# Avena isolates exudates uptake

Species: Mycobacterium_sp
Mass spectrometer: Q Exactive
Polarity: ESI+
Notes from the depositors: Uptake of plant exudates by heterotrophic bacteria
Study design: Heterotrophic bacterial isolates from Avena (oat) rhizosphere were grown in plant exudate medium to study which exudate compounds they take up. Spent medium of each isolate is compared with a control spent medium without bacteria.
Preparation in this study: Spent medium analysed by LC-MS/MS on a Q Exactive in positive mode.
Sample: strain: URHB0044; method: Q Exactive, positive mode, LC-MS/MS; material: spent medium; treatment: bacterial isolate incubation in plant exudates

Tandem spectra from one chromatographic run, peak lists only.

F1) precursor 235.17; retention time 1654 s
major [30-100%] | 235.1702
moderate [10-30%] | 128.9543
minor [0-10%] | 179.1073,144.9929,57.0711,202.9677,88.0226

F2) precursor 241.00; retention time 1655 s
major [30-100%] | 213.9932,232.0041,223.9778

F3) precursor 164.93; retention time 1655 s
major [30-100%] | 164.9312,142.0356
moderate [10-30%] | 119.0198,160.0466
minor [0-10%] | 62.9828,124.0255,138.0329,93.9370,73.0878

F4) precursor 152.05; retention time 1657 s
major [30-100%] | 152.0480
moderate [10-30%] | 59.0741,58.0663
minor [0-10%] | 89.0608,63.9959

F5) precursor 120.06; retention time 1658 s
major [30-100%] | 120.0564
minor [0-10%] | 92.0502,65.0397,90.0612,65.0501

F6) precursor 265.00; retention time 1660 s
major [30-100%] | 241.9884,223.9776,256.0041

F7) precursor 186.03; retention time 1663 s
major [30-100%] | 163.0189,181.0295,88.0226
minor [0-10%] | 83.0867

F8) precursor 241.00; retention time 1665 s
major [30-100%] | 213.9936,232.0043,223.9777

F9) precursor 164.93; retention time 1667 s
major [30-100%] | 164.9311,142.0355,119.0196
moderate [10-30%] | 62.9829
minor [0-10%] | 143.0362,160.0466,107.8922,66.9107

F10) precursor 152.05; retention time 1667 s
major [30-100%] | 152.0480
moderate [10-30%] | 59.0741,58.0663

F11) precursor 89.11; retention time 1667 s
major [30-100%] | 72.0819,70.0662,72.0455
moderate [10-30%] | 71.0695

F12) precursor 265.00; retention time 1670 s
major [30-100%] | 241.9885,223.9778,256.0043

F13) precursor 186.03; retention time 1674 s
major [30-100%] | 181.0295,163.0188,88.0225
minor [0-10%] | 83.0867

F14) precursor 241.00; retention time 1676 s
major [30-100%] | 213.9934,232.0039,223.9775

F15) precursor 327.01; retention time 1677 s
major [30-100%] | 98.9851,174.9929
moderate [10-30%] | 251.0013

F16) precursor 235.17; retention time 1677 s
major [30-100%] | 235.1702
moderate [10-30%] | 128.9542
minor [0-10%] | 179.1080,185.8649

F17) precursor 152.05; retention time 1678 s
major [30-100%] | 152.0480
moderate [10-30%] | 59.0741,58.0663
minor [0-10%] | 134.0610,88.1070,89.0611,72.0625

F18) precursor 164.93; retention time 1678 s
major [30-100%] | 164.9310,142.0357
moderate [10-30%] | 119.0198,160.0465
minor [0-10%] | 62.9829,137.0307,124.0250,145.9129

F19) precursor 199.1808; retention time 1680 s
major [30-100%] | 74.0975,199.1818,100.0766
moderate [10-30%] | 175.9862,69.0709,111.1178

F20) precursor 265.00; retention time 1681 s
major [30-100%] | 241.9885,223.9778,256.0043

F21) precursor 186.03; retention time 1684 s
major [30-100%] | 163.0189,181.0295,88.0225
minor [0-10%] | 128.9535

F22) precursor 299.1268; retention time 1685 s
major [30-100%] | 187.0020,130.9393
moderate [10-30%] | 243.0645
minor [0-10%] | 153.0140

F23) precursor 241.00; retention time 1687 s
major [30-100%] | 213.9934,232.0043,223.9779

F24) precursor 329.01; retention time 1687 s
major [30-100%] | 98.9850,174.9929
moderate [10-30%] | 252.9981,176.9899
minor [0-10%] | 251.0012

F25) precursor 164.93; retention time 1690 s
major [30-100%] | 164.9307,142.0355
moderate [10-30%] | 119.0197,160.0461
minor [0-10%] | 62.9827,72.0454,157.9190

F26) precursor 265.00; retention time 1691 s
major [30-100%] | 241.9883,223.9777,256.0040

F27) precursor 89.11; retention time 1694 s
major [30-100%] | 72.0818,70.0662,72.0455
moderate [10-30%] | 71.0695

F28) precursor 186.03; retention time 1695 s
major [30-100%] | 163.0189,181.0294,88.0225
minor [0-10%] | 83.0865

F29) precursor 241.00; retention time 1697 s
major [30-100%] | 213.9931,223.9776,232.0038

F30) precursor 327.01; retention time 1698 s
major [30-100%] | 98.9850,174.9928
moderate [10-30%] | 251.0012
